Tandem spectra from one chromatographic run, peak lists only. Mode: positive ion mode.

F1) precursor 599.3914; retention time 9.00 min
467.3727:999 298.1808:917 385.2820:848 216.0624:767 416.2411:588 302.1934:330 581.4053:128 538.4645:91 184.0719:86 539.4575:58 166.1104:53 411.3632:53 582.4473:47 424.3492:41 567.3304:41 159.0898:38 468.3617:35 242.1482:31 469.3121:26 297.2682:26 541.5106:25 299.0411:20

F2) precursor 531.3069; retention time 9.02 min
140.1436:999 376.2590:742 156.1383:455 471.2093:442 105.0700:362 156.1001:272 255.1194:246 138.0917:243 123.0407:239 418.2976:191 197.0783:188 264.9154:187 391.2772:186 225.8382:178 256.8949:161 229.7644:159 471.3477:149 179.2054:148 220.0318:145 234.1214:139

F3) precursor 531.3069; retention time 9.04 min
513.4073:999 471.3158:629 376.3511:418 387.3581:307 473.3913:260 341.3712:249 514.3986:245 499.4042:217 391.3985:204 495.5236:162 496.3749:152 468.4926:130 392.3896:118 441.3690:115 437.3383:112 439.4439:107 281.1404:99 485.4857:95 197.1786:90 455.3620:90 339.3127:86 315.2822:86

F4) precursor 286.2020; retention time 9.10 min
177.0674:999 268.1695:976 149.0597:744 160.9762:609 165.0546:591 269.1747:579 105.0335:569 224.9662:566 124.9995:544 195.1364:460 186.1496:425 123.1167:311 100.0751:303 162.9732:286 222.9677:286 233.9774:269 137.8602:239 157.9263:219 206.8740:219 273.8346:217 115.0445:215 170.8723:191

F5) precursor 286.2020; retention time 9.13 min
269.2124:999 268.2399:202 177.1733:54 230.2632:31 270.2721:29 251.1631:29 244.2134:24 212.2409:23 250.2336:23 224.0479:20 242.1963:15 258.2508:13 228.2050:12 240.2570:12 164.1433:11 153.1807:11 155.1312:11 229.1366:11 210.2137:10

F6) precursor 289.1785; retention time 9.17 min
271.2096:999 259.1880:370 257.2245:238 243.2305:171 261.1936:153 229.2474:144 217.2079:132 231.2272:123 272.2177:109 149.0391:101 247.2473:91 253.2420:78 205.1591:66 233.2030:63 135.1472:63 245.1874:62 151.1854:55 167.1151:53 106.1155:46 189.1626:45 215.2353:41 163.1710:36

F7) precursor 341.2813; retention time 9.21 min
309.2732:999 269.2132:355 291.2627:146 323.2635:143 132.0673:120 210.1917:97 283.2502:79 310.1875:31 209.0989:30 281.1484:29 324.2492:28 267.2282:26 295.2737:24 285.2478:18 305.1816:18 297.3221:17 219.1338:15 268.3179:14 253.2379:13 257.0593:13 191.1673:10

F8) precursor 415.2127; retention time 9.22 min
119.0857:999 344.9766:96 230.1179:56 255.1199:35 181.0836:24 123.0415:21 313.1634:20 209.0790:18 199.0736:18 383.2724:17 195.1005:14 197.0779:12 139.0730:12 299.1862:12 137.0573:11 326.9702:11 149.0595:11 106.9128:11 283.1895:11 267.1906:10 239.1266:10

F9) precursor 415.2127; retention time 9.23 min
397.2826:999 119.0616:975 295.1447:364 383.2587:329 398.3548:302 299.3365:292 355.1917:289 327.1825:216 357.3428:158 341.3105:150 313.2728:133 255.2176:131 379.3398:110 297.2167:107 209.1613:104 230.1455:91 283.2234:90 225.1631:88 396.1532:83 267.2945:80 370.3798:77 338.2930:68

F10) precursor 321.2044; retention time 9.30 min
245.1793:999 291.2407:100 245.8482:88 303.2678:87 289.2352:37 263.2949:17 285.3383:11

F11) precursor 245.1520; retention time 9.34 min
227.1567:999 217.2008:554 213.1199:421 189.1750:353 187.1678:319 203.0982:302 175.2250:270 149.0668:201 173.1799:100 151.0930:82 161.1496:82 228.1599:80 135.0677:77 199.1768:75 185.1248:72 201.1243:63 231.2883:62 109.1082:61 157.0002:61 121.1299:54 159.1426:46 142.8971:42

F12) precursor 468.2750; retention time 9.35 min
410.2204:999 123.0805:264 418.9353:232 123.8399:214 270.1842:197 310.0617:191 186.1722:188 373.2257:187 267.2275:177

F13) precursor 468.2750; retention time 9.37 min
450.3137:999 410.3236:497 451.2981:386 408.2580:210 449.4004:186 436.3560:177 459.9092:160 405.2750:151 433.3951:100 411.4323:98 423.3099:98 432.3421:95 424.2902:94 391.2693:81 380.3049:77 383.2873:77 337.2556:77 367.3026:72 412.1172:70 422.4286:70 351.2719:67 368.3566:66

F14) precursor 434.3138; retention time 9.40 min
416.2904:999 115.0755:793 350.2438:768 376.2599:749 129.0911:650 434.3127:288 249.1604:146 98.9843:129 210.1842:66 284.6848:55 123.1168:51 334.7245:47 97.0653:44 266.1869:40 385.6504:39 106.9267:35 295.9361:35 139.0371:35 177.9043:31 141.9096:30 261.2474:26 261.2541:26

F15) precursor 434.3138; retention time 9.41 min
416.3217:999 417.2339:856 376.2922:243 322.9376:60 334.7391:48 321.8901:47 389.2977:37 357.2537:32 399.2587:32 388.2628:30 320.7629:28 350.3625:28 415.4148:24 209.1461:23 140.9874:22 390.2861:21 418.1060:20 225.2072:19 324.9358:18 374.2339:18 402.3695:17 323.9299:16

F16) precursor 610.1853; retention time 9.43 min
355.0703:999 285.0100:288 221.0844:250 299.0620:222 239.0950:166 149.0450:163 281.0515:131 400.9854:111 415.0367:94 418.9960:74 344.9767:55 167.0556:50 266.9990:31 225.0431:27 489.0566:24 373.0810:17 326.9652:13 268.9774:11

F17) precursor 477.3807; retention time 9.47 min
102.1261:999 439.3746:635 459.3922:413 460.3275:385 376.3241:260 441.3878:139 419.3681:91 445.2846:87 417.3910:76 433.0818:55 404.4066:45 365.4474:45 415.3594:38 390.3682:34 440.4272:33 389.3078:29 329.2304:28 442.4602:28 431.4225:25 400.3544:25 403.3932:24 377.3759:23

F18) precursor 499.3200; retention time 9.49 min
399.3405:999 481.3138:988 184.1089:819 302.2015:640 439.1387:500 441.3393:476 482.3790:435 490.5232:347 467.3949:307 383.2408:214 412.3217:200 369.2338:192 415.1185:169 411.3131:166 465.4112:145 425.3675:139 463.3748:135 367.3218:134 309.2620:123 423.3739:121 283.2264:120 351.2725:105

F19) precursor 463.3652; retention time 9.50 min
376.2599:999 407.1022:577 275.0078:188 351.0394:162 463.3591:72 91.0541:54 147.1168:50 224.2842:33 187.9101:25 270.0852:25 173.9625:25 278.0699:25 416.7470:24 118.9263:23

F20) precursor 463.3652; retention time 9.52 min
376.3355:999 407.1747:963 446.2028:236 445.2768:206 403.2722:56 431.2846:43 405.2821:37 408.1202:33 377.3416:27 404.3132:20 375.3255:18 419.3289:17 427.3734:17 417.3857:16 399.1926:15 345.2973:15 389.2332:14 421.4773:14 341.3231:14 428.4557:13 343.2669:12 387.3478:12

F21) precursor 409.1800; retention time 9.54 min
391.3201:999 392.3580:264 390.3704:192 351.3134:190 349.2224:176 377.3712:160 363.2794:125 140.1181:113 309.2794:104 336.2419:100 335.2745:97 308.3163:81 373.3221:79 327.1648:72 365.2773:69 321.1882:68 306.2456:59 261.2391:56 237.1617:52 372.4097:50 353.1941:49 307.2173:42

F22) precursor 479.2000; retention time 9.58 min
423.1577:999 461.1575:148 447.2181:101 369.2695:76 444.3879:76 424.1614:67 462.2902:51 367.1348:41 419.1563:40 102.1408:29 421.2998:19 443.3416:18 193.0666:14 391.2565:14 441.3663:13 440.4237:13 313.1117:12 163.0385:12 435.2969:12 434.2792:11 179.0126:11 392.4081:10

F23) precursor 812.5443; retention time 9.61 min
627.6458:999 725.6161:501 605.6583:384 207.9786:371 714.6897:196 645.8260:43 794.5065:38 726.8881:32 454.4398:29 795.6108:24 628.4597:22 528.3101:22 780.6422:22 341.3901:21 768.6224:20 777.6090:19 715.8695:18 606.5704:17 749.7015:14 466.8085:13 508.4118:13 530.3360:12

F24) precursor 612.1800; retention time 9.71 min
357.0675:999 355.0700:632 356.0704:388 221.0843:279 285.0097:257 149.0449:232 287.0067:206 299.0617:184 239.0950:177 301.0588:159 417.0345:125 402.9825:119 286.0099:112 223.0807:104 420.9934:96 281.0510:95 300.0628:86 283.0484:80 167.0552:80 222.0846:77 241.0913:71 151.0417:60

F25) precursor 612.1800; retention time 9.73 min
357.0761:999 355.0710:512 356.0719:334 579.1268:98 595.2612:90 594.3628:70 373.1469:54 221.0621:46 281.0683:43 283.0368:40 371.1170:34 554.3795:26 593.4536:25 223.1480:24 282.1122:24 577.4655:24 580.3201:21 552.3120:20 527.2345:19 358.0107:18 417.1353:18 269.0222:16

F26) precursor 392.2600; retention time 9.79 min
308.1973:999 374.2441:536 392.2545:519 207.1128:26 290.1861:17 224.1393:12

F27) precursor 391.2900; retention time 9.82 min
289.1785:999 307.1876:691 306.1812:379 149.0234:349 373.2366:139 290.1602:59 137.0961:50 334.1971:49 123.0806:45 359.1772:42 167.0345:42 123.1177:34 149.0592:34 222.1241:33 109.1012:32 345.2804:31 315.2346:25 122.8486:25 113.9978:24 121.0379:24 106.9102:23 254.1403:20

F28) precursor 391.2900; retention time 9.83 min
289.2367:999 373.2947:673 279.1525:651 149.0499:552 307.2188:235 374.3042:228 113.1389:202 359.2708:184 167.0309:171 261.1913:146 290.2480:94 331.2503:78 372.3900:71 333.3034:61 355.3032:56 335.1921:44 345.3870:43 347.3920:38 308.1840:37 277.2876:36 334.3958:34 291.2548:33

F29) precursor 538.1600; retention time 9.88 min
301.0590:999 149.0450:972 299.0619:840 283.0484:514 281.0514:439 346.9743:412 300.0626:357 417.0348:321 167.0556:281 151.0417:261 282.0516:220 361.0259:205 344.9754:162 345.9760:122 223.0651:109 150.0438:103 225.0433:102 221.0837:100 343.0155:81 169.0524:80 239.0953:63 359.0295:61

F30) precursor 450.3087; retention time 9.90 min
392.2542:999 308.1969:603 374.2436:385 377.2629:124 376.2601:29 432.3125:16 164.1068:15 97.0646:15 123.0808:14 113.0593:13 290.1844:11 209.1181:11 374.1653:11 121.1020:11 115.0755:10

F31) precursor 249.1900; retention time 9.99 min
231.1813:999 179.1009:410 132.1163:216 163.0625:188 191.1347:117 177.1016:103 135.1473:84 203.1596:82 193.1551:81 151.1224:78 149.0853:76 175.1047:75 109.0911:75 232.0663:59 221.1883:58 118.0885:47 207.1674:46 217.1207:45 205.1747:41 165.1470:34 127.1411:30 189.1589:29

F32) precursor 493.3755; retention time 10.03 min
392.2977:999 102.1037:754 475.4249:130 476.3965:85 435.3869:61 433.3402:37 393.2051:37 461.2818:35 474.4740:25 457.4421:23 118.1491:22 380.3385:19 447.3344:18 419.4184:17 417.4497:16 449.2395:14 405.3927:13 335.2263:12 381.3517:12

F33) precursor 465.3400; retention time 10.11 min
308.1972:999 392.2545:959 374.2441:570 290.1863:13 207.1133:12 113.0574:10

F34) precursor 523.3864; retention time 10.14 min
132.0728:999 505.3019:434 463.2787:121 465.3890:111 491.2421:90 506.3319:82 436.3825:81 392.3315:77 435.2361:48 449.2863:47 507.0712:43 393.3088:36 421.2960:33 351.2218:30 487.1873:30 349.2643:26 403.2826:24 365.3370:24 337.2717:23 447.2529:20 504.3860:19 514.3708:19

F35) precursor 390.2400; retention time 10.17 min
306.1774:999 307.1517:196 362.3311:61 372.2542:53 223.1024:31 334.1915:17 373.2692:14 288.2413:11

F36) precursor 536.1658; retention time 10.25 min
299.0620:999 281.0513:554 149.0450:487 415.0367:449 344.9765:209 167.0555:163 359.0288:159 223.0636:97 221.0843:95 341.0180:74 239.0948:59 144.1383:44 326.9658:40 225.0427:38 503.1072:24 355.0706:18 147.0659:18 468.1639:14 297.0827:13 399.0069:12 411.0966:12

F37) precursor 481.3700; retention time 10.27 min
481.3729:999 90.1191:966 394.2561:713 117.8798:393 341.9258:392 94.9534:380 419.3479:379 119.9515:374 382.1891:371 287.9844:360 124.9922:352 166.0638:331 212.9058:323

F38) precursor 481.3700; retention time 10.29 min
394.2986:999 393.2789:704 463.3846:223 392.3079:179 421.2998:79 449.2797:42 423.2887:34 395.1010:25 391.2635:23 435.4657:21 249.2221:21 425.1906:19 464.3645:17 295.2413:17 407.2702:16 462.3549:16 445.3479:15 437.2392:14 311.2587:14 365.2032:13 349.2453:13 367.2933:13

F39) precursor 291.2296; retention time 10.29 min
221.1512:999 151.0729:201 291.2289:95 207.1371:18 139.0728:13 149.0599:11 207.1132:10

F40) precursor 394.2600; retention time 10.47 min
310.2028:999 376.2504:562 309.2001:488 394.2625:348 308.1971:140 281.1963:94 282.1963:51 208.1153:47 226.1194:36 263.9208:35 180.0822:34 93.9122:31 106.9132:31 252.1735:30 252.1570:29

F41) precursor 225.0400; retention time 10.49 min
207.1129:999 123.0554:738 141.0661:539 209.0291:518 211.0081:256 105.0338:234 166.9577:224 197.0963:219 124.0396:162

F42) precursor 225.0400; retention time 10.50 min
209.0149:999 207.1746:342 208.0324:271 211.0420:89 209.9317:52 123.1003:43 189.1959:34 197.2260:33 206.2259:30 179.1451:30 165.1320:26 193.1226:25 169.0919:24 151.1272:21 141.1285:21 109.1366:18 167.1614:16 183.2116:15 138.9283:14 105.1126:12 125.1656:11 99.0762:10

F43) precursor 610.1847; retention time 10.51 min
355.0703:999 285.0099:295 221.0844:231 299.0620:216 239.0950:155 149.0450:146 281.0514:114 415.0369:95 400.9850:92 418.9958:80 167.0556:56 344.9766:55 266.9995:27 225.0431:25 489.0565:20 373.0803:18 359.0278:15

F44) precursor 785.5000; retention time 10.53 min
207.9982:999 578.5223:274 227.2005:234 133.0864:105 600.5042:103 120.9662:91 199.1713:71 184.0729:57 209.0043:47 393.3270:46 587.1541:40 698.4908:38 262.1764:37 597.5576:36 286.9226:35 355.0631:35 261.0148:33 305.3571:33 111.0823:32 145.9946:32 237.9963:32 216.0396:32

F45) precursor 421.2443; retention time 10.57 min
319.1879:999 376.2643:635 337.1703:185 375.2642:72 403.2812:66 320.0994:43 404.2419:18 377.1559:17 363.3089:14 361.2681:13 235.1806:13 321.0218:12 389.4043:11

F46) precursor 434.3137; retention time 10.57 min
350.2436:999 266.1862:283 98.9843:255 376.2586:180 308.1973:77 307.1868:39 101.0597:36 210.9495:30 102.1281:30 416.3232:29 332.2370:29 97.0647:26 289.0382:26 123.0806:24 109.0662:22 169.0859:22 115.0762:22 154.1937:21 208.9525:20 239.7311:20 416.2768:20 347.2069:19

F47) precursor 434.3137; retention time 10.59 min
350.3195:999 323.0552:422 416.3700:278 417.2465:260 376.3582:180 320.9301:162 324.9785:113 402.3918:93 425.8127:78 399.2909:76 374.3241:74 332.3624:61 392.3513:53 322.0481:53 211.1234:42 398.3643:41 375.2007:38 324.0065:31 388.3339:28 418.1102:28 157.1371:26 333.2138:24

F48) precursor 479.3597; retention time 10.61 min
392.2544:999 308.1973:605 374.2434:352 460.7166:30 437.8295:30 393.2615:27 281.6963:22 460.9297:21 464.3562:20 92.9732:18

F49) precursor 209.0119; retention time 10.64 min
191.0992:999 163.1027:518 153.0453:304 193.0065:293 167.1588:247 165.0773:235 139.0609:194 151.1517:178 181.1338:176 125.1139:139 109.1438:137 135.0744:131 194.9488:108 194.0349:106 149.1543:103 123.1365:83 177.1564:74 137.0453:56 191.9890:51 138.1558:39 190.1609:26 99.1102:26

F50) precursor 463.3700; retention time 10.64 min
376.2599:999 463.3703:354 102.1278:84 343.1309:78 251.1628:64 123.0803:45 324.1532:45 164.9207:44 149.0618:42 106.9087:39 332.2900:38 382.3649:37 119.0407:36 200.8304:34 180.2034:33 426.6700:32 277.2245:32 432.4675:31 194.0071:30

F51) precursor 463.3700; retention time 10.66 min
376.2961:999 446.1674:883 445.2941:563 463.3732:260 405.3343:119 407.1630:112 403.2188:104 431.3427:85 375.2727:74 427.3613:65 417.2407:58 361.3287:49 390.3060:48 347.3163:38 447.1737:37 401.2589:37 351.3340:36 392.4021:36 400.4458:35 421.2607:34 293.2876:33 373.3338:33

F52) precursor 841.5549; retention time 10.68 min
656.7040:999 824.6626:472 823.4808:177 655.9038:119 765.6693:108 755.7068:77 806.8145:69 757.3958:66 657.6168:56 409.2956:55 754.7229:53 449.4243:52 781.5970:51 733.4091:50 809.6090:46 711.6615:45 207.8514:44 529.6519:40 259.2424:40 763.6132:37 235.0713:36 759.6349:34

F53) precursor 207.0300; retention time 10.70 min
189.1217:999 193.0441:591 179.1782:296 151.0508:285 124.0796:232 161.1864:215 165.1690:199 137.1672:170 123.1119:149 147.1907:62 166.0451:48 190.2445:46 133.1106:44 85.0698:43 121.1556:35 163.1654:33 178.1434:27 194.0641:24 150.1711:20 116.9898:18 119.1175:14 81.0963:10

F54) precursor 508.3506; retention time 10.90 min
223.1327:999 490.9456:794 135.0804:324 175.9483:278 489.9551:229 462.9387:215 242.9333:187 131.0600:178 426.9836:167 353.9522:160 173.0956:128 116.1064:118 481.1600:113 473.7772:106 375.2428:94 346.8495:88 255.1380:87 174.2256:87 191.2423:86 250.1382:84 363.1688:84 320.0878:82

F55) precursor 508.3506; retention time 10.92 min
491.3712:999 490.5189:183 223.1041:152 421.2805:77 450.4277:45 448.3664:38 393.3759:31 449.3005:25 420.4835:22 492.1181:18 489.2914:16 392.2925:15 476.4732:15 452.3143:14 444.0749:13 445.3267:12 472.0876:11 309.2684:11 435.2682:10 319.3592:10

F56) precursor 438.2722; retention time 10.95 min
394.2598:999 339.2350:689 376.2500:493 310.2028:465 357.1467:399 149.0594:376 309.2020:365 338.2314:291 365.1946:257 393.2589:252 123.0799:229 298.2032:214 327.0803:194 351.1757:192 267.1221:192 248.1700:182 424.8404:179 308.2714:176 186.0562:174 140.1439:168 198.8661:167 406.6972:166

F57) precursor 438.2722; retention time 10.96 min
422.2741:999 421.3176:264 394.2787:182 379.1903:53 339.3297:48 403.2382:30 407.3094:25 351.2400:24 365.3200:20 383.2845:20 411.3901:19 338.2694:18 307.2669:18 381.3410:14 395.3323:13 323.2445:13 298.2777:13 337.3087:13 325.2462:12 265.1528:11 309.1138:11 319.1761:11

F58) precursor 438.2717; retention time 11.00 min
393.2581:999 309.2001:630 375.2478:517 338.2324:391 308.1970:302 298.2006:155 392.2490:53 98.9849:51 378.1254:44 163.9894:38 170.9920:38 171.0926:37 132.1559:36 131.8257:34 291.9542:34 102.8669:32 104.0050:28

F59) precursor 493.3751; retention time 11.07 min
392.2745:999 475.3936:877 102.1048:695 433.2820:536 476.2724:389 435.3229:364 417.3339:320 457.3700:167 461.3717:139 431.4827:131 118.0582:122 373.1156:89 273.2004:82 405.3392:79 400.2105:76 388.4040:74 448.4619:73 363.3128:72 430.3566:71 157.0988:70 393.2781:68 451.2268:66

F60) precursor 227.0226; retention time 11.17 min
209.1311:999 169.1270:390 191.2245:365 210.9909:314 165.1529:171 181.1331:126 167.2048:124 163.1730:116 109.1365:103 151.1385:78 171.1047:76 141.0783:71 209.9990:69 185.1751:67 168.1213:61 139.0638:57 149.1333:52 121.1314:48 123.1010:48 183.2059:39 125.0822:38 166.0961:36

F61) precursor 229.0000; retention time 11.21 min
211.1871:999 183.1671:579 201.1911:564 187.1320:338 197.1493:318 173.1135:315 169.1270:301 193.2476:200 159.2000:170 212.1972:135 147.0161:97 170.1803:97 89.1018:92 103.0638:90 126.8879:74 171.0983:72 195.2462:66 174.9984:58 135.1324:57 128.9942:55 113.0001:55 122.0386:52

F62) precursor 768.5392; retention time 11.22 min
768.5367:999 184.1694:250 467.3477:196 385.2695:179 102.0915:129 668.4477:66 302.1966:53 585.3729:36 166.1588:20 123.1169:16 628.4182:10 202.1076:10 128.1070:6 411.2830:6 285.1831:5 367.2617:5

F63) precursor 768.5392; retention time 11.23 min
467.4203:999 385.3167:431 668.6530:280 184.1500:253 585.5359:174 750.7469:100 468.1365:79 751.6141:51 710.5347:38 709.5098:36 302.1820:32 628.5424:28 465.5213:25 586.5864:24 485.3844:24 694.6033:23 667.7189:21 166.1885:18 596.4764:18 742.1687:17 627.7232:17 411.3989:16

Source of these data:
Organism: Homo sapiens
Instrument: LTQ Orbitrap Velos
Time: 12 h
Treatment: icMERS-CoV infection
Method: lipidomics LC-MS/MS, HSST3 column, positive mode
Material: primary lung fibroblasts
Title: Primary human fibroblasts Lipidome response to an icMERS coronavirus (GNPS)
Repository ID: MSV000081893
